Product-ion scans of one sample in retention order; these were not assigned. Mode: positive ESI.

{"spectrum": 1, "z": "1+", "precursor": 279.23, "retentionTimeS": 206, "mz": [55.055, 67.055, 69.070, 79.055, 81.070, 83.086, 93.070, 95.086, 97.102, 107.086, 109.101, 121.101, 123.117, 133.101, 135.117, 144.113, 147.117, 149.132, 161.132, 212.176, 261.221, 279.231], "int": [115, 663, 401, 164, 1000, 154, 275, 937, 110, 296, 557, 315, 231, 124, 244, 171, 140, 106, 108, 176, 143, 114]}

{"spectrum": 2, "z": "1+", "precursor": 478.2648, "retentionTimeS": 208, "mz": [57.889, 64.064, 81.070, 114.091, 121.029, 137.061, 155.070, 173.081], "int": [51, 1000, 59, 110, 112, 77, 536, 106]}

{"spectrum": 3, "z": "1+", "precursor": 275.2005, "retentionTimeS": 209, "mz": [55.055, 67.055, 69.070, 79.055, 81.070, 91.055, 93.070, 95.086, 105.070, 107.086, 109.102, 119.086, 121.102, 131.086, 133.101, 135.117, 145.101, 147.117, 149.096, 159.117, 161.132, 275.201], "int": [200, 269, 270, 211, 485, 418, 374, 448, 923, 308, 251, 691, 309, 295, 1000, 173, 351, 761, 181, 309, 261, 975]}

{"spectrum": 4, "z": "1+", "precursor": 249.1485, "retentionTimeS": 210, "mz": [81.070, 83.050, 93.070, 95.049, 95.086, 105.070, 107.086, 109.065, 119.086, 133.101, 145.101, 147.080, 151.112, 161.096, 161.132, 175.148, 185.132, 203.143, 216.151, 217.122, 231.138, 249.148], "int": [116, 108, 185, 144, 121, 132, 173, 118, 237, 117, 136, 301, 1000, 193, 115, 250, 128, 448, 148, 646, 223, 819]}

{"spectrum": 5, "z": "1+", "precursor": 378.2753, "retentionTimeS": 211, "mz": [60.056, 69.034, 72.056, 81.070, 93.070, 98.097, 107.086, 109.065, 123.092, 126.103, 133.102, 140.118, 141.122, 151.112, 208.145, 210.160, 236.175, 236.201, 278.222, 279.226, 320.234, 346.249], "int": [45, 32, 48, 47, 36, 317, 37, 37, 41, 30, 25, 1000, 36, 70, 49, 30, 24, 36, 401, 35, 31, 56]}

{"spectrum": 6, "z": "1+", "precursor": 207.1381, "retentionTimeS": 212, "mz": [63.938, 85.029, 85.065, 95.086, 97.065, 107.086, 109.065, 111.081, 115.964, 119.086, 121.101, 123.080, 133.101, 147.117, 149.096, 151.075, 161.132, 165.128, 171.117, 184.969, 189.127, 207.138], "int": [324, 208, 194, 216, 274, 261, 1000, 755, 226, 335, 263, 254, 234, 659, 346, 491, 254, 389, 257, 275, 488, 639]}

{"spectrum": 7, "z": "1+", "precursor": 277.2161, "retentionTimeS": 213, "mz": [55.055, 67.055, 69.070, 71.086, 79.055, 81.070, 83.086, 91.055, 93.070, 95.086, 105.070, 107.086, 109.101, 111.081, 119.086, 121.101, 133.101, 135.117, 147.117, 149.132, 161.132, 277.216], "int": [272, 539, 321, 281, 538, 727, 330, 251, 1000, 573, 291, 676, 315, 322, 296, 536, 354, 510, 280, 291, 221, 530]}

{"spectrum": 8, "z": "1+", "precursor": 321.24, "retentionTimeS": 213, "mz": [81.070, 93.070, 95.086, 107.086, 109.101, 119.086, 121.101, 123.117, 133.101, 135.117, 145.101, 147.117, 149.132, 159.117, 161.132, 171.117, 173.132, 175.148, 187.148, 201.164, 273.221, 285.221], "int": [682, 453, 1000, 560, 675, 529, 535, 503, 569, 443, 400, 510, 356, 466, 361, 365, 443, 400, 543, 378, 683, 898]}

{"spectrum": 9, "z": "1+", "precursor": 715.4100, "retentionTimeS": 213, "mz": [227.036, 229.052, 237.057, 239.073, 241.052, 245.047, 246.049, 249.057, 257.083, 259.063, 266.058, 267.068, 268.071, 271.063, 284.069, 285.078, 286.081, 331.135, 349.146, 350.149, 367.156, 368.160], "int": [40, 89, 26, 47, 28, 316, 25, 25, 115, 26, 43, 1000, 136, 62, 32, 362, 45, 26, 431, 89, 227, 53]}

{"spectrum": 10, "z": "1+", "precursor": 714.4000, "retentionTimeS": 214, "mz": [227.036, 229.052, 239.073, 241.052, 245.047, 253.052, 257.084, 259.063, 265.075, 266.058, 267.068, 268.071, 271.063, 284.069, 285.078, 331.135, 332.143, 348.147, 349.146, 350.149, 367.156, 368.159], "int": [31, 63, 38, 21, 261, 24, 120, 32, 31, 68, 1000, 55, 67, 43, 351, 27, 29, 25, 506, 47, 272, 25]}

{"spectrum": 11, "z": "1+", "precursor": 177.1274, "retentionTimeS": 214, "mz": [67.055, 79.055, 81.070, 83.086, 91.055, 93.070, 95.049, 95.086, 97.065, 105.070, 107.086, 109.065, 117.070, 119.086, 121.101, 131.085, 133.101, 135.080, 135.117, 149.132, 159.117, 177.127], "int": [93, 105, 173, 32, 93, 232, 48, 47, 48, 60, 102, 30, 113, 29, 70, 128, 240, 67, 83, 124, 343, 1000]}

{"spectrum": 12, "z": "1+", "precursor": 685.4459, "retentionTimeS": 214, "mz": [253.127, 254.130, 255.116, 259.112, 273.127, 336.210, 337.195, 354.221, 355.206, 356.209, 391.204, 393.221, 409.215, 417.221, 431.236, 449.246, 491.292, 495.305, 513.315, 531.325, 595.395, 613.404], "int": [88, 90, 275, 104, 444, 115, 532, 151, 1000, 89, 133, 76, 100, 97, 242, 115, 102, 102, 277, 146, 130, 92]}

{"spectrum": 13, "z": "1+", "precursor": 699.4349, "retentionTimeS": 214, "mz": [229.075, 241.111, 251.095, 269.106, 287.116, 333.173, 351.184, 352.187, 369.195, 370.198, 387.205, 388.209], "int": [82, 37, 102, 262, 41, 184, 246, 24, 1000, 90, 265, 23]}

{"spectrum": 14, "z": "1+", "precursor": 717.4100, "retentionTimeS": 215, "mz": [158.995, 170.995, 173.011, 174.990, 185.011, 189.006, 197.047, 199.027, 203.021, 241.073, 245.048, 247.048, 267.068, 268.071, 269.069, 285.078, 286.081, 287.079, 349.146, 350.149, 351.148, 369.158], "int": [607, 265, 270, 439, 953, 788, 198, 826, 530, 343, 301, 875, 1000, 578, 565, 336, 250, 312, 282, 394, 425, 260]}

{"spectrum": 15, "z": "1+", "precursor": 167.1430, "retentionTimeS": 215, "mz": [55.055, 57.034, 67.055, 69.071, 71.050, 79.055, 81.070, 83.086, 85.065, 93.070, 95.086, 97.065, 107.086, 109.101, 111.081, 121.101, 123.117, 134.920, 149.133, 150.136, 157.011, 167.143], "int": [176, 73, 268, 768, 120, 107, 424, 791, 97, 308, 128, 177, 346, 83, 260, 186, 57, 74, 1000, 69, 216, 967]}

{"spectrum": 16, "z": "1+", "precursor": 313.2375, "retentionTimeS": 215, "mz": [55.055, 67.055, 69.071, 79.055, 81.070, 83.050, 83.086, 93.070, 95.086, 97.065, 97.102, 105.070, 107.086, 109.101, 119.086, 121.101, 123.081, 125.096, 133.101, 135.117, 139.112, 147.117], "int": [428, 757, 917, 515, 996, 261, 480, 1000, 887, 299, 559, 286, 698, 738, 416, 842, 303, 429, 323, 501, 344, 312]}

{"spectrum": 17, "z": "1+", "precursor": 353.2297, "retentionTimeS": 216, "mz": [82.878, 155.835, 170.155, 187.061, 228.242, 294.240, 311.379, 312.253, 335.208, 353.229], "int": [19, 18, 20, 18, 19, 18, 22, 19, 36, 1000]}

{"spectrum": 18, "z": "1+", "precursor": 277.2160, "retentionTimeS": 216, "mz": [55.055, 67.055, 69.070, 71.086, 79.055, 81.070, 83.086, 91.055, 93.070, 95.086, 105.070, 107.086, 109.101, 111.081, 119.086, 121.101, 133.101, 135.117, 147.117, 149.132, 161.132, 277.216], "int": [238, 594, 321, 279, 528, 701, 216, 213, 1000, 490, 302, 748, 378, 203, 299, 673, 292, 503, 270, 299, 223, 660]}

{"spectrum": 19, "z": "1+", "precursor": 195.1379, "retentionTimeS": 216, "mz": [61.011, 67.055, 69.071, 79.055, 81.034, 81.070, 83.086, 90.948, 91.055, 93.070, 95.086, 107.086, 117.070, 118.925, 131.086, 133.101, 135.117, 149.132, 159.117, 166.995, 177.127, 195.138], "int": [133, 469, 137, 276, 139, 1000, 159, 180, 288, 618, 410, 304, 173, 453, 183, 410, 551, 262, 223, 278, 191, 209]}

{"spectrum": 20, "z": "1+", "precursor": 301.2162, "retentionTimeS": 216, "mz": [62.019, 81.070, 93.070, 95.086, 107.086, 109.101, 121.101, 125.096, 133.101, 137.096, 145.101, 157.101, 159.117, 171.117, 173.132, 185.132, 199.148, 217.159, 245.154, 255.211, 283.205, 301.216], "int": [448, 212, 213, 434, 264, 381, 230, 234, 241, 233, 256, 270, 425, 225, 211, 234, 330, 550, 543, 208, 497, 1000]}

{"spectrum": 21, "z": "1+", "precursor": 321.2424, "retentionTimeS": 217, "mz": [81.070, 83.050, 93.070, 95.086, 105.070, 107.086, 109.101, 119.086, 121.101, 123.117, 133.101, 135.117, 145.101, 147.117, 149.133, 159.117, 161.132, 187.148, 201.163, 267.210, 285.222, 321.241], "int": [473, 512, 497, 1000, 362, 630, 653, 463, 670, 354, 464, 572, 476, 575, 337, 362, 506, 345, 332, 340, 508, 640]}

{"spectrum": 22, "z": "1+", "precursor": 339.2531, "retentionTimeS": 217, "mz": [81.070, 93.070, 95.086, 99.081, 105.070, 107.086, 113.096, 119.086, 121.101, 133.101, 135.117, 141.091, 145.101, 147.117, 157.101, 159.117, 165.127, 169.122, 171.117, 175.148, 187.148, 199.148], "int": [193, 262, 260, 189, 212, 317, 869, 302, 200, 184, 585, 350, 347, 1000, 202, 393, 192, 290, 279, 228, 392, 626]}

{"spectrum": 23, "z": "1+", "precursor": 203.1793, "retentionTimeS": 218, "mz": [67.055, 69.070, 81.070, 84.960, 91.055, 93.070, 95.086, 105.070, 107.086, 109.101, 119.086, 121.101, 133.101, 145.101, 147.117, 148.120, 160.121, 161.132, 162.973, 175.148, 180.984, 203.179], "int": [57, 92, 236, 302, 64, 97, 382, 275, 215, 251, 286, 157, 348, 84, 994, 71, 57, 226, 62, 72, 60, 1000]}

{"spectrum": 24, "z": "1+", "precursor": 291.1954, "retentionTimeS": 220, "mz": [67.055, 79.055, 81.070, 91.055, 93.070, 95.086, 105.070, 107.086, 109.101, 117.070, 119.086, 131.086, 133.101, 135.080, 145.101, 147.080, 147.117, 149.096, 161.096, 245.190, 273.184, 291.195], "int": [593, 589, 887, 451, 776, 557, 563, 792, 440, 458, 928, 727, 1000, 826, 750, 742, 473, 736, 801, 680, 949, 450]}

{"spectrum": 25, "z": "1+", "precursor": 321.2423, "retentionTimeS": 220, "mz": [81.070, 83.050, 93.070, 95.086, 105.070, 107.086, 109.101, 119.086, 121.101, 123.117, 133.101, 135.081, 135.117, 137.096, 145.101, 147.117, 149.132, 151.112, 159.117, 161.132, 163.112, 321.243], "int": [599, 646, 268, 627, 274, 646, 637, 307, 658, 259, 398, 251, 435, 200, 199, 466, 256, 259, 220, 557, 209, 1000]}

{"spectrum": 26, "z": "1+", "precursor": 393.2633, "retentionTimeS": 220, "mz": [81.070, 95.086, 107.086, 109.101, 119.086, 121.101, 123.117, 133.101, 135.080, 135.117, 137.096, 139.112, 147.117, 151.075, 159.117, 161.096, 179.106, 193.122, 255.210, 275.200, 283.205, 301.216], "int": [460, 817, 578, 815, 299, 527, 943, 291, 417, 425, 269, 242, 288, 1000, 293, 241, 277, 309, 389, 275, 260, 301]}

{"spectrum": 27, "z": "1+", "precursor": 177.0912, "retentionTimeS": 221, "mz": [69.071, 79.055, 91.055, 93.070, 105.070, 107.086, 116.062, 119.086, 121.065, 121.101, 129.070, 131.086, 132.089, 135.081, 141.070, 144.057, 149.096, 159.080, 160.084, 162.068, 163.071, 177.091], "int": [13, 12, 48, 37, 15, 31, 13, 9, 32, 45, 14, 287, 17, 184, 15, 20, 76, 300, 19, 116, 9, 1000]}

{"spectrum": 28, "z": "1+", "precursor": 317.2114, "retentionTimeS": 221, "mz": [67.055, 81.070, 93.070, 95.086, 107.086, 109.102, 119.086, 123.117, 135.117, 137.060, 151.075, 159.081, 161.132, 163.076, 165.091, 173.096, 177.091, 191.107, 271.205, 281.189, 299.200, 317.211], "int": [195, 782, 178, 502, 277, 398, 218, 1000, 214, 795, 652, 195, 174, 519, 343, 211, 980, 417, 213, 258, 397, 232]}

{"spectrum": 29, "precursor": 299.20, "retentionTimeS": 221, "mz": [81.070, 93.070, 95.086, 107.086, 109.101, 119.086, 121.101, 123.117, 133.101, 137.060, 145.101, 147.080, 147.117, 151.075, 163.076, 173.096, 177.091, 187.112, 189.091, 253.195, 281.190, 299.200], "int": [441, 250, 508, 420, 518, 247, 246, 371, 219, 785, 203, 215, 202, 417, 236, 255, 289, 241, 254, 297, 439, 1000]}

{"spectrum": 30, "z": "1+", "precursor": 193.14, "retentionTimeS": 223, "mz": [72.045, 100.076, 119.049, 120.053, 193.142], "int": [41, 76, 1000, 172, 116]}

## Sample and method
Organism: Euphorbiaceae
Mass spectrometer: Q-Exactive Plus
Preparation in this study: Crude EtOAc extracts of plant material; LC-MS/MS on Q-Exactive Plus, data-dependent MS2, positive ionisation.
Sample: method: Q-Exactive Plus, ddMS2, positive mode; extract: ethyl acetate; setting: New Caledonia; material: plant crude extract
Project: New Caledonian Euphorbiaceae part2
